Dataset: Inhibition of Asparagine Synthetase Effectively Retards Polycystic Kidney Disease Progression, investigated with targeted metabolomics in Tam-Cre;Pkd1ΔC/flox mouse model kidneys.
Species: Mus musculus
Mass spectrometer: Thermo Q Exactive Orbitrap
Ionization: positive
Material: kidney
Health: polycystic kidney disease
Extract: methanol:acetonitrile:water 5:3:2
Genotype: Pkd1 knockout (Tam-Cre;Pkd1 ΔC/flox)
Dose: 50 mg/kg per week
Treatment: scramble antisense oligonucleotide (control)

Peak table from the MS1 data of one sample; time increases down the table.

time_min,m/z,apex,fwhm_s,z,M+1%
3.05,144.982,8.2e5,42,-,-
3.05,98.512,7.5e5,13,-,-
3.05,111.020,6.0e5,30,-,-
3.05,356.262,4.7e5,2,1,25
3.05,110.522,1.7e5,7,-,-
3.05,584.728,8.0e4,2,-,-
3.05,599.403,5.9e4,2,3,163
3.06,583.076,1.1e5,2,3,76
3.06,818.568,8.6e4,1,-,-
3.06,585.062,7.5e4,2,3,60
3.06,621.099,6.4e4,2,-,-
3.06,570.052,5.6e4,2,3,142
3.06,635.774,5.3e4,2,3,84
3.07,568.400,9.1e4,2,3,88
3.07,429.373,8.3e4,7,-,-
3.08,369.297,4.1e5,2,1,21
3.08,347.316,1.7e5,3,1,25
3.08,365.345,6.7e4,2,-,-
3.08,815.577,5.2e4,6,-,-
3.08,202.078,8.5e5,19,-,-
3.08,786.541,9.3e4,3,-,-
3.08,555.377,6.9e4,2,3,79
3.08,820.526,5.8e4,9,-,-
3.08,821.570,5.3e4,2,2,78
3.08,140.068,5.2e4,2,-,-
3.09,804.552,1.1e6,3,1,46
3.09,828.552,6.6e5,4,1,53
3.09,854.568,1.0e5,3,1,48
3.09,778.536,8.3e4,2,-,-
3.09,856.584,8.0e4,6,1,77
3.09,802.537,6.3e4,5,-,-
3.09,110.071,1.4e6,5,-,-
3.09,128.118,1.4e6,2,-,-
3.09,553.725,8.1e4,2,3,127
3.09,480.309,6.0e4,7,-,-
3.10,539.384,1.3e5,1,-,-
3.10,244.191,7.0e4,2,-,-
3.10,591.748,5.2e4,2,3,104
3.11,228.196,1.5e5,2,-,-
3.11,540.701,9.9e4,2,3,77
3.11,539.050,7.3e4,2,-,-
3.11,593.399,6.8e4,3,3,71
3.11,226.180,6.7e4,2,-,-
3.11,777.544,7.5e4,2,-,-
3.11,800.059,5.6e4,2,-,-
3.11,524.373,9.3e4,2,3,51
3.11,577.072,7.8e4,2,3,80
3.11,526.026,6.3e4,2,3,110
3.11,499.361,5.7e4,2,-,-
3.12,579.059,9.3e4,1,-,-
3.12,778.046,6.7e4,2,-,-
3.12,564.048,5.9e4,3,3,76
3.12,758.009,5.4e4,2,2,103
3.13,522.437,2.1e5,2,1,37
3.13,755.531,1.4e5,2,2,92
3.13,562.397,7.9e4,2,3,57
3.13,450.379,6.6e4,3,-,-
3.13,455.335,5.8e4,2,-,-
3.13,511.350,7.0e4,1,3,64
3.13,563.066,5.3e4,2,-,-
3.13,180.096,5.2e4,13,-,-
3.14,735.996,8.1e4,2,2,75
3.14,547.722,7.5e4,2,-,-
3.15,733.518,1.8e5,2,2,73
3.15,104.107,9.7e4,1,-,-
3.15,534.698,5.9e4,2,3,88
3.15,791.054,5.3e4,2,-,-
3.15,533.046,5.2e4,2,3,72
3.15,111.522,5.2e4,3,-,-
3.16,101.071,9.1e5,15,1,4
3.16,138.103,3.0e5,6,-,-
3.16,711.505,1.9e5,2,2,73
3.16,148.087,1.8e5,8,-,-
3.16,713.983,9.8e4,2,2,93
3.16,164.101,9.3e4,3,-,-
3.16,119.082,7.6e4,5,-,-
3.17,471.366,9.7e4,4,1,28
3.17,771.017,6.2e4,1,2,47
3.17,769.040,6.0e4,2,-,-
3.17,758.570,5.7e4,7,-,-
3.17,144.066,5.6e4,12,-,-
3.18,97.076,1.0e6,4,-,-
3.18,568.340,3.0e5,7,1,30
3.18,689.492,2.3e5,2,2,79
3.18,691.970,1.2e5,2,2,65
3.18,590.322,7.5e4,7,1,36
3.18,466.410,6.3e4,4,-,-
3.18,538.520,5.2e4,10,-,-
3.18,110.522,1.3e5,4,-,-
3.19,126.103,8.0e5,3,-,-
3.19,746.528,7.0e4,2,2,87
3.20,667.479,2.2e5,2,2,70
3.20,669.957,1.1e5,2,2,74
3.20,725.015,6.9e4,2,-,-
3.20,726.991,6.3e4,2,2,60
3.21,645.466,2.4e5,2,2,67
3.21,647.943,1.3e5,2,2,60
3.21,141.085,1.2e5,9,-,-
3.21,703.002,5.5e4,2,2,44
3.23,623.453,2.4e5,2,2,72
3.23,702.500,6.9e4,2,-,-
3.23,625.930,1.2e5,2,2,86
3.24,126.103,1.1e6,4,-,-
3.24,680.988,6.5e4,2,-,-
3.24,183.160,5.3e4,8,-,-
3.24,603.917,1.2e5,2,2,74
3.25,110.020,1.4e6,24,-,-
3.25,601.440,2.8e5,2,2,62
3.25,633.151,6.0e4,2,-,-
3.25,628.195,1.9e5,2,1,47
3.25,110.522,1.1e5,2,-,-
3.25,104.107,8.2e4,4,-,-
3.26,87.092,1.6e6,7,-,-
3.26,97.076,1.2e6,9,-,-
3.26,101.071,8.8e5,9,-,-
3.26,74.060,4.3e5,37,-,-
3.26,140.118,2.6e5,2,-,-
3.26,101.108,1.7e5,7,-,-
3.26,130.134,7.9e4,5,-,-
3.26,658.474,7.6e4,2,2,78
3.26,610.184,5.0e5,14,1,54
3.26,579.426,3.4e5,2,2,57
3.26,581.904,2.0e5,2,2,52
3.26,383.313,5.5e4,2,-,-
3.27,510.436,8.2e4,2,-,-
3.27,636.461,7.6e4,2,-,-
3.27,193.108,6.9e4,3,-,-
3.27,163.098,1.1e6,11,-,-
3.27,123.079,1.1e6,4,-,-
3.27,175.098,2.3e5,2,-,-
3.28,537.536,5.4e4,4,-,-
3.28,557.413,2.5e5,3,2,70
3.28,559.891,1.7e5,2,2,74
3.28,471.366,5.2e4,2,-,-
3.29,344.262,1.4e6,3,1,22
3.29,614.448,5.1e4,2,2,68
3.29,110.522,1.0e5,2,-,-
3.29,405.357,6.4e4,3,-,-
3.29,684.203,5.7e4,16,-,-
3.29,123.079,9.2e5,1,-,-
3.29,94.053,6.4e4,13,-,-
3.30,427.339,2.6e5,3,1,29
3.30,535.400,2.5e5,2,2,57
3.31,422.384,1.5e5,3,-,-
3.31,537.878,1.3e5,2,2,77
3.32,515.865,1.7e5,2,2,51
3.32,513.387,2.4e5,2,2,61
3.32,169.145,1.8e5,13,-,-
3.32,154.134,1.3e5,14,-,-
3.33,110.522,9.3e4,1,-,-
3.34,126.103,1.0e6,2,-,-
3.34,155.129,3.0e5,18,-,-
3.34,135.079,1.8e5,2,-,-
3.34,491.374,1.8e5,2,2,66
3.34,170.092,1.2e5,11,-,-
3.34,370.277,8.8e4,3,-,-
3.34,139.123,6.0e4,4,-,-
3.34,493.852,1.4e5,2,2,53
3.34,196.156,8.2e4,9,-,-
3.34,156.077,6.6e4,13,-,-
3.35,111.522,5.2e4,1,-,-
3.35,191.129,5.7e4,17,-,-
3.36,753.563,1.3e5,29,1,24
3.36,471.838,9.8e4,2,2,65
3.37,469.361,7.9e4,2,2,86
3.38,524.452,5.4e4,5,-,-
3.38,543.117,7.3e4,7,-,-
3.38,559.092,5.8e4,7,-,-
3.38,529.408,5.5e4,4,-,-
3.39,793.529,8.7e4,10,-,-
3.40,538.162,1.4e6,8,1,32
3.40,541.121,2.9e5,8,-,-
3.40,557.095,1.6e5,8,1,44
3.40,142.098,1.4e5,13,-,-
3.40,110.522,1.0e5,4,-,-
3.40,178.134,7.9e4,31,-,-
3.40,726.534,7.0e4,10,-,-
3.40,193.145,6.1e4,4,-,-
3.40,156.113,6.0e4,5,-,-
3.40,596.408,5.7e4,2,2,80
3.40,158.092,5.3e4,10,-,-
3.40,128.118,1.5e6,4,-,-
3.40,126.103,1.2e6,2,1,7
3.40,97.076,1.2e6,2,-,-
3.40,111.092,9.5e5,4,-,-
3.40,101.071,9.2e5,4,-,-
3.40,112.087,7.1e5,4,-,-
3.40,153.113,6.8e5,14,-,-
3.40,99.092,4.4e5,4,-,-
3.40,167.129,3.4e5,18,-,-
3.40,70.065,3.3e5,4,-,-
3.40,125.107,2.2e5,4,-,-
3.40,114.103,1.7e5,4,-,-
3.40,139.098,8.1e4,6,-,-
3.40,565.197,5.5e4,7,-,-
3.41,123.079,1.1e6,6,-,-
3.41,129.066,3.2e5,6,-,-
3.41,519.139,1.7e5,9,1,35
3.41,72.081,1.7e5,4,-,-
3.41,72.044,1.1e5,4,-,-
3.42,540.159,1.5e5,8,1,32
3.42,108.056,8.5e4,4,-,-
3.42,97.076,1.2e6,2,-,-
3.42,152.118,2.1e5,4,-,-
3.42,179.129,1.9e5,9,-,-
3.42,142.134,1.0e5,4,-,-
3.42,166.134,9.2e4,4,-,-
3.42,156.150,5.4e4,11,-,-
3.42,564.197,1.2e5,8,-,-
3.42,542.121,1.1e5,9,-,-
3.43,574.395,5.4e4,2,2,77
3.44,256.263,6.2e4,2,-,-
3.44,127.123,6.1e4,2,-,-
3.44,88.095,5.4e4,15,-,-
3.45,454.293,2.1e5,8,1,25
3.45,708.512,1.7e5,14,1,59
3.45,284.295,7.8e4,3,-,-
3.45,744.585,7.2e4,2,1,44
3.45,233.151,6.2e4,6,-,-
3.47,552.382,5.7e4,2,-,-
3.47,700.557,5.8e4,2,-,-
3.47,742.496,5.6e4,15,1,53
3.48,110.071,1.3e6,6,-,-
3.48,97.076,1.2e6,8,-,-
3.48,163.098,1.1e6,4,-,-
3.48,122.071,6.3e5,2,-,-
3.48,95.061,6.0e5,2,1,4
3.48,179.093,5.9e5,4,-,-
3.48,161.082,4.6e5,1,1,10
3.48,149.082,4.3e5,7,1,7
3.48,151.098,4.0e5,11,-,-
3.48,98.071,3.9e5,2,-,-
3.48,138.103,3.8e5,6,1,7
3.48,100.063,3.0e5,1,-,-
3.48,131.082,3.0e5,1,-,-
3.48,177.113,2.4e5,4,1,11
3.48,175.098,2.4e5,1,-,-
3.48,200.093,1.7e5,2,-,-
3.48,190.109,1.6e5,6,-,-
3.48,76.039,1.5e5,2,-,-
3.48,188.093,1.4e5,1,-,-
3.48,154.097,1.3e5,1,-,-
3.48,165.077,1.3e5,1,-,-
3.48,152.082,1.2e5,2,-,-
3.48,124.051,1.2e5,1,-,-
3.48,176.093,1.1e5,4,-,-
3.48,147.067,1.0e5,1,-,-
3.48,177.077,7.6e4,2,-,-
3.48,220.119,7.3e4,1,-,-
3.48,159.067,7.1e4,4,-,-
3.48,216.124,7.0e4,2,-,-
3.48,135.067,6.8e4,1,-,-
3.48,191.093,6.5e4,7,-,-
3.48,227.104,5.9e4,2,-,-
3.48,243.135,5.8e4,4,-,-
3.48,208.119,5.7e4,1,-,-
3.48,102.074,5.7e4,1,-,-
3.48,218.104,5.1e4,4,-,-
3.49,126.103,8.7e5,2,-,-
3.49,310.310,1.2e5,2,1,30
3.49,680.480,2.7e5,12,1,42
3.49,110.522,1.1e5,9,-,-
3.50,663.454,1.9e5,14,1,49
3.50,656.531,7.1e4,2,-,-
3.51,178.109,1.3e5,4,-,-
3.51,164.118,7.0e4,14,-,-
3.51,707.500,6.4e4,6,-,-
3.51,219.135,5.5e4,15,-,-
3.52,137.082,1.3e5,6,-,-
3.52,123.079,1.2e6,2,1,3
3.52,96.068,3.7e5,2,-,-
3.52,107.061,3.4e5,3,-,-
3.52,167.093,2.9e5,4,-,-
3.52,125.071,2.5e5,8,-,-
3.52,96.056,2.1e5,4,-,-
3.52,82.053,2.0e5,3,-,-
3.52,175.098,1.9e5,3,-,-
3.52,138.066,1.7e5,5,-,-
3.52,174.090,1.7e5,4,-,-
3.52,100.059,1.6e5,2,-,-
3.52,121.064,1.6e5,4,-,-
3.52,706.496,1.4e5,11,-,-
3.52,430.381,1.3e5,6,1,35
3.52,429.373,8.4e4,3,-,-
3.52,68.049,8.0e4,2,-,-
3.52,126.066,7.4e4,4,-,-
3.52,206.104,6.0e4,6,-,-
3.52,229.120,5.5e4,3,-,-
3.52,405.238,5.2e4,11,-,-
3.53,685.436,3.3e5,11,1,48
3.53,108.068,1.8e5,2,-,-
3.53,485.381,1.1e5,6,-,-
3.53,480.426,1.0e5,7,-,-
3.53,594.494,1.1e5,2,1,32
3.54,104.107,8.1e4,6,-,-
3.55,568.478,6.7e4,2,-,-
3.55,111.020,4.3e5,6,-,-
3.56,136.087,3.9e5,6,1,7
3.56,120.056,1.4e5,5,-,-
3.56,134.071,9.4e4,3,-,-
3.56,175.098,1.3e5,2,-,-
3.56,140.068,8.9e4,10,-,-
3.57,109.076,2.2e5,6,-,-
3.57,72.044,1.2e5,2,-,-
3.57,776.232,7.9e4,4,1,68
3.57,524.452,6.3e4,2,-,-
3.57,87.092,1.6e6,2,-,-
3.57,128.118,1.3e6,3,-,-
3.57,126.103,1.1e6,4,-,-
3.57,529.407,5.3e4,3,-,-
3.58,202.078,8.8e5,24,-,-
3.58,110.522,1.1e5,2,-,-
3.59,175.098,1.2e5,2,-,-
3.59,812.558,6.5e4,11,-,-
3.61,202.109,2.8e5,6,1,14
3.62,441.355,6.1e4,2,-,-
3.62,107.061,3.2e5,3,-,-
3.62,175.098,1.4e5,1,-,-
3.63,371.358,6.6e4,12,-,-
3.64,110.522,1.1e5,2,-,-
3.64,111.522,5.2e4,2,-,-
3.65,175.098,1.1e5,1,-,-
3.65,123.079,1.1e6,4,1,7
3.65,179.093,5.1e5,3,-,-
3.65,202.109,2.2e5,2,-,-
3.65,149.095,9.6e4,7,-,-
3.65,358.277,7.8e4,4,1,27
3.66,96.068,3.2e5,4,-,-
3.66,82.053,2.1e5,10,-,-
3.66,169.108,5.8e4,6,-,-
3.67,151.098,3.7e5,5,-,-
3.67,194.140,1.8e5,9,-,-
3.67,192.124,1.7e5,19,-,-
3.67,181.145,1.4e5,7,-,-
3.67,180.124,1.3e5,5,-,-
3.67,208.156,8.4e4,13,-,-
3.67,225.098,7.0e4,9,-,-
3.68,126.103,9.4e5,7,-,-
3.68,204.124,9.5e4,7,-,-
3.69,97.076,1.2e6,5,-,-
3.69,136.087,4.5e5,7,-,-
3.69,100.063,2.9e5,4,-,-
3.69,175.098,2.1e5,3,-,-
3.69,135.079,1.9e5,6,-,-
3.69,150.103,1.7e5,10,-,-
3.69,108.056,1.1e5,6,-,-
3.69,110.522,1.1e5,4,-,-
3.69,625.411,6.1e4,2,-,-
3.71,391.284,1.1e6,3,1,23
3.71,413.266,6.8e5,3,1,26
3.71,149.023,6.5e4,3,-,-
3.71,70.065,2.9e5,6,-,-
3.71,202.109,2.3e5,5,-,-
3.71,110.522,1.2e5,1,-,-
3.71,71.060,6.1e4,3,-,-
3.72,429.240,6.8e4,3,-,-
3.72,535.704,5.4e4,3,-,-
3.72,87.092,1.4e6,6,-,-
3.73,110.071,1.5e6,5,-,-
3.73,128.118,1.4e6,6,1,7
3.73,371.316,1.2e5,4,-,-
3.73,520.694,5.8e4,2,-,-
3.74,123.079,1.2e6,3,-,-
3.74,175.098,1.7e5,1,-,-
3.74,142.098,1.2e5,11,-,-
3.74,770.048,5.9e4,2,-,-
3.74,393.298,4.2e5,3,1,26
3.74,299.110,1.6e5,6,-,-
3.74,69.045,3.1e5,4,-,-
3.74,448.290,1.2e5,2,-,-
3.74,229.141,6.3e4,6,-,-
3.75,217.105,2.1e5,6,-,-
3.75,814.536,7.3e4,2,-,-
3.76,90.977,1.4e6,2,-,-
3.76,101.071,9.9e5,8,-,-
3.76,425.215,9.6e5,2,1,25
3.76,790.538,6.8e5,4,1,48
3.76,158.964,6.8e5,2,-,-
3.76,88.112,4.3e5,2,-,-
3.76,362.926,4.1e5,1,-,-
3.76,792.554,3.6e5,5,-,-
3.76,786.506,3.3e5,2,1,45
3.76,746.510,3.0e5,2,1,44
3.76,430.914,3.0e5,1,-,-
3.76,294.939,2.8e5,1,-,-
3.76,243.942,1.7e5,1,-,-
3.76,498.901,1.3e5,1,-,-
3.76,107.967,1.3e5,2,-,-
3.76,216.923,1.3e5,2,-,-
3.76,158.154,1.2e5,2,-,-
3.76,850.555,1.2e5,1,-,-
3.76,774.542,1.1e5,2,1,67
3.76,776.560,9.9e4,2,1,65
3.76,162.907,9.3e4,2,-,-
3.76,104.107,9.2e4,2,-,-
3.76,747.534,9.1e4,2,2,82
3.76,808.487,9.1e4,2,-,-
3.76,371.163,8.9e4,1,-,-
3.76,379.916,6.0e4,1,-,-
3.76,822.570,5.9e4,3,-,-
